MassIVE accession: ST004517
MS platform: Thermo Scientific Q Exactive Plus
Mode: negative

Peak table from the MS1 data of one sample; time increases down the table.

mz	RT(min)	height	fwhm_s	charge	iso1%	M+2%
131.037	16.38	1.2e5	2	-	-	-
145.053	16.38	1.2e5	2	-	-	-
485.284	16.39	2.5e5	15	1	32	6
84.991	16.39	1.2e5	8	-	-	-
100.934	16.40	3.8e5	5	-	-	-
169.026	16.43	4.3e5	3	-	-	-
144.924	16.44	3.2e5	4	-	-	-
145.052	16.44	1.1e5	2	-	-	-
131.037	16.44	1.1e5	2	-	-	-
639.534	16.47	1.8e5	7	1	48	10
600.523	16.47	1.0e5	7	1	42	9
144.924	16.49	3.4e5	4	-	-	-
90.010	16.49	1.5e5	3	-	-	-
637.518	16.51	1.4e5	7	1	41	-
131.037	16.52	1.2e5	1	-	-	-
145.052	16.52	1.2e5	1	-	-	-
90.010	16.52	1.2e5	1	-	-	-
100.934	16.55	4.4e5	7	-	-	-
144.924	16.55	3.6e5	2	-	-	-
124.002	16.55	3.0e5	28	-	-	-
145.052	16.55	1.5e5	2	-	-	-
83.025	16.55	1.2e5	2	-	-	-
107.037	16.55	9.6e4	2	-	-	-
169.026	16.59	4.7e5	45	-	-	-
124.002	16.59	3.4e5	2	-	-	-
443.249	16.62	1.8e5	9	1	37	11
489.255	16.62	1.2e5	6	1	32	-
528.266	16.62	1.1e5	6	1	39	14
84.991	16.64	1.8e5	16	-	-	-
124.002	16.65	3.7e5	8	-	-	-
90.010	16.65	1.6e5	2	-	-	-
131.037	16.65	1.2e5	1	-	-	-
145.052	16.65	1.2e5	2	1	8	-
116.026	16.65	9.9e4	2	-	-	-
116.921	16.76	1.0e5	12	-	-	-
607.423	16.77	2.0e5	6	1	38	-
646.434	16.77	9.7e4	6	1	46	12
131.037	16.79	1.3e5	3	-	-	-
90.010	16.79	1.0e5	2	-	-	-
144.924	16.79	4.2e5	18	-	-	-
124.002	16.81	3.7e5	4	-	-	-
106.041	16.85	7.8e5	2	-	-	-
124.002	16.85	4.1e5	3	-	-	-
196.037	16.85	2.2e5	7	-	-	-
84.991	16.85	2.1e5	3	-	-	-
106.041	16.90	7.0e5	3	-	-	-
619.423	16.90	1.2e5	5	1	40	8
116.921	16.90	1.1e5	15	-	-	-
144.924	16.91	5.0e5	7	-	-	-
568.496	16.91	1.3e5	8	-	-	-
983.635	16.91	9.3e4	4	1	58	20
607.507	16.95	2.5e5	7	1	37	9
797.579	16.98	1.0e5	4	1	44	15
106.041	16.99	8.1e5	1	-	-	-
144.924	16.99	4.4e5	3	-	-	-
631.496	17.01	1.3e5	16	-	-	-
90.010	17.02	1.8e5	5	-	-	-
131.037	17.02	1.2e5	2	1	6	-
145.052	17.03	1.0e5	2	1	9	-
124.002	17.04	8.6e5	17	-	-	-
84.991	17.04	3.6e5	9	-	-	-
131.037	17.04	1.0e5	2	1	7	-
84.009	17.06	8.4e5	2	-	-	-
106.041	17.07	9.2e5	2	-	-	-
84.991	17.13	4.1e5	6	1	1	1
152.978	17.13	1.1e5	17	-	-	-
106.041	17.14	8.0e5	3	-	-	-
90.010	17.14	9.0e4	3	-	-	-
298.006	17.15	1.8e5	17	1	10	-
653.549	17.15	1.5e5	8	1	44	14
151.997	17.15	1.1e5	18	-	-	-
191.008	17.16	4.1e5	18	-	-	-
84.991	17.16	4.1e5	3	-	-	-
106.041	17.18	1.1e6	2	1	6	-
90.010	17.18	9.3e4	2	-	-	-
84.991	17.19	3.7e5	5	-	-	-
169.026	17.19	3.8e5	3	-	-	-
1024.663	17.21	1.5e5	4	1	53	19
985.651	17.22	2.1e5	5	1	58	21
84.009	17.24	9.8e5	2	-	-	-
101.934	17.25	9.7e4	3	-	-	-
144.924	17.27	6.7e5	17	-	-	-
116.921	17.27	1.5e5	9	-	-	-
621.438	17.29	6.4e5	6	1	40	8
660.449	17.29	2.9e5	6	1	40	11
142.968	17.30	1.3e5	50	-	-	-
116.921	17.31	1.6e5	8	-	-	-
106.041	17.33	6.3e5	2	1	6	-
84.009	17.34	1.0e6	2	1	4	-
196.037	17.34	1.5e5	5	-	-	-
151.997	17.36	1.3e5	3	-	-	-
142.968	17.38	1.3e5	2	-	-	-
84.009	17.39	8.4e5	12	-	-	-
151.997	17.39	1.7e5	2	-	-	-
106.041	17.41	4.3e5	1	-	-	-
191.008	17.44	7.6e5	39	-	-	-
614.537	17.44	2.3e5	9	1	35	9
131.036	17.45	2.3e5	2	-	-	-
145.052	17.45	2.1e5	2	-	-	-
90.010	17.45	1.9e5	2	-	-	-
